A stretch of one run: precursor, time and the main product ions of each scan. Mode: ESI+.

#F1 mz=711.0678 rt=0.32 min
mz	Intensity %
177.0320	12
179.0288	8
283.0323	11
285.0293	16
287.0257	4
336.0326	51
338.0300	100
340.0263	35
389.0325	5
391.0288	16
393.0258	8
442.0323	10
444.0296	38
446.0263	28
495.0317	3
497.0281	22
499.0263	20
552.0272	3
605.0264	4
658.0267	5

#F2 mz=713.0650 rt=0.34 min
mz	Intensity %
177.0430	11
179.0400	12
181.0372	3
283.0497	9
285.0466	21
287.0436	12
336.0532	28
338.0505	100
339.0490	3
340.0475	82
342.0440	16
389.0556	3
391.0531	18
393.0500	22
395.0462	6
442.0588	5
444.0566	36
445.0557	2
446.0537	61
448.0502	24
497.0595	16
499.0569	40
501.0536	25
551.0606	2
552.0598	7
553.0588	7
554.0563	4
605.0623	4
607.0598	7
658.0636	2
660.0623	8
713.0660	19

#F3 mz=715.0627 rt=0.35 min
mz	Intensity %
177.0426	10
179.0400	14
181.0370	5
283.0499	5
285.0463	19
287.0440	17
289.0406	5
336.0527	14
338.0505	72
340.0477	100
342.0444	46
343.0064	2
344.0410	5
391.0533	10
393.0502	22
395.0472	14
397.0437	2
444.0564	15
446.0541	51
448.0508	50
450.0471	14
497.0600	5
499.0569	27
501.0539	39
503.0510	16
553.0587	3
554.0577	6
555.0557	3
607.0602	6
609.0564	5
660.0611	3
662.0604	8
715.0632	24

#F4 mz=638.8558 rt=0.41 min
mz	Intensity %
112.8952	9
114.8934	17
136.9395	58
202.9693	36
218.9416	65
234.9163	10
270.8293	5
276.9036	7
278.8969	18
278.9511	5
284.7994	7
284.9712	60
292.8730	16
294.8718	54
294.9318	6
300.9456	100
316.9162	16
318.9144	5
360.9024	6
360.9571	5
376.8753	7
376.9307	17
382.9496	47
442.7421	8
442.9106	8
458.8792	33
472.8538	6
474.8434	7
474.8557	12
480.9371	9
482.9122	10
540.7190	8
540.8810	45
540.9318	6
556.8566	14
638.8589	45

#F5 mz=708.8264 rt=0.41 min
mz	Intensity %
136.9398	31
138.9393	3
176.8758	3
218.9429	23
220.9417	5
234.9165	58
236.9150	9
292.8741	6
300.9477	6
302.9462	3
316.9183	69
318.9177	19
332.8925	72
332.9576	3
334.8904	11
398.9272	6
414.8961	41
416.8929	7
430.8695	13
472.8500	4
496.8979	9
498.8991	22
512.7768	3
512.8723	80
514.8767	11
526.9161	5
528.8477	16
570.8242	5
594.8682	5
596.8741	26
610.8491	100
612.8384	4
634.8264	3
668.8025	5
694.8518	28
708.8270	53

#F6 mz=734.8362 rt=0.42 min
mz	Intensity %
112.8968	8
136.9396	32
218.9420	31
234.9170	74
276.9044	14
292.8749	62
300.9433	13
316.9196	85
318.9171	13
332.8945	65
332.9224	7
374.8791	9
414.8957	48
430.8754	10
440.9133	9
456.8809	30
472.8559	32
480.9268	17
496.9007	23
498.8936	8
512.8730	79
528.8426	18
538.8828	22
554.8602	55
570.8208	8
578.9036	13
580.9048	11
594.8833	12
596.8714	14
610.8492	79
610.9232	12
636.8587	33
652.8445	19
694.8472	10
708.8199	40
734.8412	100

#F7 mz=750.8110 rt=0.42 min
mz	Intensity %
112.8945	7
136.9406	16
218.9434	16
234.9182	23
276.8999	18
292.8757	99
300.9452	18
308.8489	14
316.9212	44
332.8947	18
390.8467	10
398.9202	9
414.8973	19
456.8825	38
472.8529	57
480.9277	13
488.8246	21
496.9005	12
512.8730	21
528.8415	8
538.8856	19
554.8557	63
570.8294	55
578.9106	10
586.8085	13
594.8719	7
610.8480	39
636.8546	7
636.8764	8
652.8316	39
690.8927	7
694.8405	9
708.8337	15
734.7104	7
734.8263	33
750.8107	100

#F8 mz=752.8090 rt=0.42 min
mz	Intensity %
136.9397	22
218.9432	22
234.9148	27
292.8757	100
294.8749	52
300.9437	18
308.8468	12
316.9201	52
332.8959	19
374.8742	10
392.8495	15
392.9031	16
398.9211	15
456.8872	33
458.8814	13
472.8561	55
474.8541	41
488.8344	17
496.9011	24
512.8844	15
554.8565	56
556.8558	31
570.8297	45
572.8315	66
574.8393	12
588.8082	13
594.8693	16
610.8468	10
652.8379	32
654.8300	44
654.9041	11
692.7656	13
734.8344	26
750.7958	15
750.8173	29
752.8060	93

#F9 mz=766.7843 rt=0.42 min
mz	Intensity %
136.9395	22
218.9422	23
234.9179	23
278.9531	13
292.8762	100
294.8745	52
308.8493	29
316.9186	58
318.9154	14
332.8940	28
390.8529	19
392.9104	21
398.9211	16
414.8979	16
456.8780	18
472.8564	69
474.8575	20
488.8319	55
496.9034	30
512.8790	17
556.8541	25
570.8333	74
572.8265	38
586.8044	71
652.8320	20
654.8322	16
654.8849	24
668.8130	40
668.9271	13
708.8283	13
750.7992	14
752.8071	43
752.8331	15
752.8699	23
753.4564	14
766.7873	70

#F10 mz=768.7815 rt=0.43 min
mz	Intensity %
136.9406	25
218.9417	16
234.9162	31
292.8741	100
294.8730	64
300.9507	18
308.8500	45
310.8494	33
316.9200	52
332.8943	35
390.8596	19
392.8558	19
392.9057	31
414.8966	18
472.8532	43
474.8520	52
474.9068	22
488.8278	62
490.8267	30
496.8969	17
554.8661	17
556.8525	20
570.8276	79
572.8293	47
586.8080	40
586.8698	21
588.7999	46
654.8400	20
668.8017	60
670.8040	32
708.7350	19
752.8229	23
766.7775	37
766.8027	18
766.8367	17
768.7831	88

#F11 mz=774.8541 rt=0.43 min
mz	Intensity %
136.9399	18
218.9424	15
234.9179	26
292.8770	13
294.8703	13
300.9457	25
308.8482	7
310.8549	6
316.9207	70
318.9198	6
332.8900	20
392.9145	6
398.9237	25
400.9174	6
414.8993	21
472.8534	8
474.8547	7
480.9241	25
490.8233	8
496.9004	59
512.8732	12
570.8362	9
572.8259	18
578.9004	59
586.8061	17
588.8053	19
594.8762	69
610.8496	11
668.8130	9
670.8101	8
670.8887	6
676.8730	32
766.7800	7
768.7808	30
768.8320	8
774.8565	100

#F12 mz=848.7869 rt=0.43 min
mz	Intensity %
136.9419	19
218.9424	33
234.9176	37
292.8747	17
300.9489	25
308.8524	10
316.9197	100
332.8963	32
398.9232	34
414.8979	28
472.8485	15
480.9222	37
488.8153	11
488.8376	7
490.8344	9
496.9003	63
512.8747	19
554.8603	20
570.8331	34
578.9022	53
586.8769	17
594.8752	80
610.8546	9
652.8416	14
668.8067	15
676.8829	30
750.7634	9
750.8044	16
766.8060	8
768.7827	20
774.8030	8
774.8476	44
774.8728	18
774.8984	12
788.7247	11
848.7883	64

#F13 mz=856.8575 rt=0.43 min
mz	Intensity %
136.9409	13
218.9420	29
234.9186	23
292.8745	47
300.9464	32
316.9187	87
332.8940	33
390.8499	11
398.9147	12
414.8996	34
430.8608	22
456.8733	17
480.9288	89
488.8252	19
496.8991	59
512.8741	34
562.9246	35
570.8348	46
578.9058	77
588.7918	15
594.8754	84
652.8434	12
660.8980	19
660.9335	10
670.7994	10
676.8785	32
676.9115	12
750.8097	26
758.8001	35
758.8806	60
768.7792	15
774.7653	13
774.8628	44
796.7398	15
848.7889	71
856.8534	100

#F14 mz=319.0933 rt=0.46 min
mz	Intensity %
94.9298	3
136.9393	17
138.9371	20
160.9042	1
176.8739	2
176.9308	1
218.9413	14
220.9394	9
221.0426	1
234.9154	4
235.1379	1
236.9117	3
236.9281	1
237.0407	1
256.9875	1
258.9965	1
259.0509	1
274.9068	3
316.9188	6
317.0476	1
317.0818	1
317.1327	2
319.0932	100

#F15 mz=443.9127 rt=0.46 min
mz	Intensity %
136.9389	6
138.9348	5
218.9444	7
220.9422	3
234.9181	4
279.9467	3
318.0727	2
318.9190	2
319.0943	100
319.1447	3
361.9539	3
383.9744	21
384.0193	2
407.9652	2
443.9162	15

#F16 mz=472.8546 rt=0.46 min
mz	Intensity %
112.8938	14
112.9053	7
136.9406	23
136.9501	3
176.8730	3
210.8714	4
218.9436	6
234.9219	13
277.0848	14
292.8741	50
308.8486	5
317.0529	5
317.0767	3
319.0935	100
319.1471	5
348.9558	11
375.1815	4
383.9775	38
412.9568	16
412.9907	6
443.9182	39
461.9951	8

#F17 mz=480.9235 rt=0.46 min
mz	Intensity %
112.8993	2
136.9394	100
160.9018	4
176.8739	3
178.8682	4
202.9693	5
218.9425	52
220.9429	5
234.9176	24
248.9457	9
276.9004	4
276.9251	3
292.8756	37
300.9449	47
308.8463	4
316.9191	34
318.9254	4
319.0893	13
361.9619	6
382.9381	5
383.9750	24
390.9816	3
405.9522	3
412.9637	18
431.0515	6
443.9149	13
444.9167	17
472.9637	13
473.1128	30
473.1653	34
473.2968	8
473.3275	33
480.9244	53

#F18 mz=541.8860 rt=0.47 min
mz	Intensity %
136.9411	63
156.0418	98
218.9420	53
234.9130	47
234.9296	36
261.0988	4
278.9510	16
279.9762	4
300.9444	26
316.9171	100
316.9380	12
319.1056	21
332.8972	30
377.9334	66
383.1002	5
398.9252	35
398.9460	14
414.9031	5
423.0759	14
437.2086	15
443.9206	15
444.9144	5
459.8861	30
473.1694	5
480.9237	31
496.8982	28
496.9153	16
497.0318	54
497.0945	31
497.1385	94
497.1685	25
497.1800	16
497.2012	10
497.2202	41

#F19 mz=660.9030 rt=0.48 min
mz	Intensity %
136.9443	39
144.9249	13
176.8767	77
218.9440	41
234.9129	43
292.8712	25
300.9443	58
300.9530	19
316.9190	46
318.9190	13
331.0678	13
356.8488	14
398.9277	37
409.1648	22
425.1323	88
425.1539	64
426.1419	31
436.9128	23
438.8472	23
454.8890	24
496.8997	25
498.8885	17
498.9043	8
536.8409	26
537.0568	9
541.9255	13
553.0737	9
554.8759	61
562.9297	26
596.8784	72
597.2088	27
597.2460	36
597.2952	82
597.3149	45
616.9560	18
660.9068	100

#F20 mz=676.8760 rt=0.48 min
mz	Intensity %
136.9364	4
160.9018	7
176.8711	6
207.0527	5
218.9401	9
234.9161	16
292.8666	14
300.9441	7
300.9539	9
316.9193	17
332.8911	8
399.1011	6
409.1548	15
425.1342	100
426.1357	13
464.8982	7
472.8670	5
480.9141	39
555.0404	7
562.9371	10
578.9013	3
578.9183	5
596.8597	5
597.1770	10
597.2305	3
600.7036	10
600.9216	10
616.7895	8
616.8198	21
660.4807	5
660.8797	5
660.8995	7
660.9468	22
661.0776	8
661.1107	28
661.2172	11

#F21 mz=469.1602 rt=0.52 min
mz	Intensity %
371.1043	2
451.1354	2
452.1676	3
453.1671	31
463.0995	2
463.1693	2
463.2174	1
463.2677	65
469.1596	100

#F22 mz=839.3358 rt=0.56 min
mz	Intensity %
425.1371	26
453.1682	100
839.3414	11

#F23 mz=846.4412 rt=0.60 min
mz	Intensity %
119.0858	13
135.0805	5
281.1384	12
295.1174	3
397.2006	3
413.8878	2
415.2102	100
432.2368	43
846.4389	23

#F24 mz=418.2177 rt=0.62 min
mz	Intensity %
115.0555	3
118.0829	3
119.0844	100
120.0890	94
121.0914	35
122.0937	2
133.0657	3
134.0779	4
135.0806	16
136.0805	9
137.0836	5
151.0771	3
279.1088	4
282.1446	11
283.1444	14
296.1071	3
297.1262	9
399.2055	8
400.2050	5
401.1988	6
418.2198	71

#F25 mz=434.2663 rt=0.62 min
mz	Intensity %
107.0854	2
119.0858	38
120.0889	25
121.0921	6
135.0803	14
136.0834	10
137.0863	4
282.1416	4
283.1431	6
416.2135	3
417.2181	100

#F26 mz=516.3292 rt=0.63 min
mz	Intensity %
101.0685	2
101.1098	4
102.1281	100
415.2073	9
417.2179	36
434.2411	7
472.1608	3
514.1792	13
514.3129	49
514.6866	3
516.3308	85

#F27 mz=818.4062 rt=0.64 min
mz	Intensity %
119.0854	14
135.0795	5
281.1371	6
387.1833	23
404.2051	11
415.2110	100
432.2362	62
453.1673	100
551.1401	5
551.3171	7
818.4170	26

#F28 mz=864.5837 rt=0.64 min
mz	Intensity %
119.0862	5
281.1375	5
387.1842	15
404.2086	6
415.2102	100
416.2148	9
417.2190	4
432.2370	37
433.2401	2
453.1671	21
454.1687	3
818.4148	15
818.4450	4

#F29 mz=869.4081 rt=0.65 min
mz	Intensity %
453.1677	67
454.1717	84
455.1687	100

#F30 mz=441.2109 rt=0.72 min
mz	Intensity %
119.0852	31
120.0892	15
129.0560	2
133.0657	5
134.0685	3
135.0806	33
136.0841	18
281.1385	9
282.1421	10
398.2095	2
416.2155	100
424.3336	3
433.2454	9
441.2062	17

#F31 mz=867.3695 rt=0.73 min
mz	Intensity %
451.7235	4
453.1664	100
454.0583	7
454.2449	7
454.3820	6
454.4112	5
454.5571	17
454.7229	8
454.8814	5
455.0582	4
867.3695	21

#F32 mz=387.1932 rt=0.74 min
mz	Intensity %
83.0494	4
175.0153	36
227.0463	3
231.0759	5
258.0641	2
275.0681	8
313.1205	3
314.1235	14
331.1295	100
370.1850	18
387.1926	78

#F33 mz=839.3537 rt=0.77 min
mz	Intensity %
415.2109	7
425.1478	27
453.1672	100
460.2694	5
839.3506	20

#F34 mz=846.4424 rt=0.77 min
mz	Intensity %
119.0857	10
135.0804	3
281.1383	8
415.2106	100
432.2382	29
846.4423	14

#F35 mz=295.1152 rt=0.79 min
mz	Intensity %
67.0564	4
69.0402	2
107.0823	3
119.0842	5
121.1012	4
127.0392	5
133.0645	100
135.0791	2
147.0606	4
151.0771	8
162.0993	4
166.0561	3
194.1262	3
204.1071	3
212.1475	11
222.1165	6
249.2153	7
277.1090	11
277.2124	14
277.2278	4
278.2029	4
281.1405	39
281.2278	4
281.2561	16
295.1172	37

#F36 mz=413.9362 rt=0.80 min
mz	Intensity %
83.0511	5
91.0610	2
107.0858	4
115.0554	2
117.0671	3
119.0854	100
129.0562	5
133.0639	20
134.0686	4
135.0804	26
157.1006	4
159.1133	2
171.1142	5
177.0893	2
199.1102	3
207.1006	9
217.1224	3
222.1181	2
249.2231	6
257.0522	4
261.1117	7
263.1274	36
295.1365	4
295.2137	3
313.1202	20
369.1814	14
397.1999	75

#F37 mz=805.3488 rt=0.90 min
mz	Intensity %
119.0852	2
391.1602	7
391.1868	7
407.1842	4
415.2124	10
421.1981	3
437.1931	100
453.1680	2

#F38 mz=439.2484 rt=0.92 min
mz	Intensity %
119.0860	16
133.0640	2
261.1122	7
418.2227	3
423.1569	7
435.1576	100
435.2017	3
439.2507	7

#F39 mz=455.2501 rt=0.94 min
mz	Intensity %
59.0620	55
119.0838	2
263.1289	4
397.2006	19
442.2590	65
442.3325	2
453.7168	3
455.2538	100

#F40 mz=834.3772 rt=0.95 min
mz	Intensity %
419.1831	19
420.1851	15
433.1776	5
435.1532	7
436.1556	10
437.1580	2
437.1964	9
438.1954	8
442.2580	2
450.2170	6
453.1738	3
455.1669	100
455.2553	37
455.3018	4
465.2408	3
616.1793	2
834.3866	8

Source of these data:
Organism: Mus musculus
Time: 10 months
Treatment: maternal control diet plus BPA
Material: plasma
Title: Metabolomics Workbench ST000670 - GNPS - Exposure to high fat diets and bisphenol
